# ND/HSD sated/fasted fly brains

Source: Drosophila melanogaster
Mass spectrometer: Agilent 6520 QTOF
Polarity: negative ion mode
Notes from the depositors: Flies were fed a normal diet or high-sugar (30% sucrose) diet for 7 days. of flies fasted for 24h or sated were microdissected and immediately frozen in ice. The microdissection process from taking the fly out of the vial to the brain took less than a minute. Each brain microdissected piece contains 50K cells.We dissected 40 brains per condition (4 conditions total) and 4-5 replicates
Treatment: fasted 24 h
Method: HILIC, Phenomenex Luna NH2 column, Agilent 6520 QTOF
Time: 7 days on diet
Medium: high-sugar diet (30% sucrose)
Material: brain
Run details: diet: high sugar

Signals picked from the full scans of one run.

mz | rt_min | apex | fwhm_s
300.059 | 19.08 | 8.2e2 | 7
538.967 | 19.08 | 8.0e2 | 13
59.024 | 19.08 | 6.7e2 | 7
466.960 | 19.08 | 6.4e2 | 7
338.913 | 19.09 | 1.2e3 | 7
439.885 | 19.09 | 7.5e2 | 15
138.953 | 19.13 | 1.1e3 | 7
88.050 | 19.13 | 8.8e2 | 5
115.088 | 19.13 | 8.0e2 | 7
398.877 | 19.13 | 7.9e2 | 8
619.328 | 19.13 | 6.9e2 | 15
155.956 | 19.14 | 2.0e3 | 5
351.014 | 19.14 | 1.5e3 | 13
384.977 | 19.14 | 1.5e3 | 9
506.966 | 19.14 | 1.4e3 | 8
427.991 | 19.14 | 1.0e3 | 10
156.039 | 19.14 | 7.3e2 | 5
342.022 | 19.14 | 7.3e2 | 6
441.968 | 19.14 | 7.2e2 | 7
576.956 | 19.16 | 1.9e3 | 9
480.971 | 19.16 | 1.6e3 | 8
516.990 | 19.16 | 1.6e3 | 10
422.000 | 19.16 | 1.2e3 | 8
272.889 | 19.16 | 1.0e3 | 4
594.971 | 19.16 | 1.0e3 | 4
525.076 | 19.16 | 9.8e2 | 9
602.952 | 19.16 | 9.2e2 | 8
446.997 | 19.16 | 9.1e2 | 8
420.000 | 19.16 | 7.6e2 | 9
462.950 | 19.16 | 6.9e2 | 13
414.977 | 19.18 | 1.4e3 | 9
499.975 | 19.18 | 1.1e3 | 8
500.962 | 19.18 | 8.6e2 | 7
270.973 | 19.18 | 7.0e2 | 11
78.967 | 19.18 | 6.3e2 | 8
344.019 | 19.19 | 9.7e2 | 5
344.928 | 19.19 | 8.6e2 | 8
492.956 | 19.19 | 7.6e2 | 8
621.334 | 19.19 | 7.5e2 | 15
326.911 | 19.21 | 1.9e3 | 6
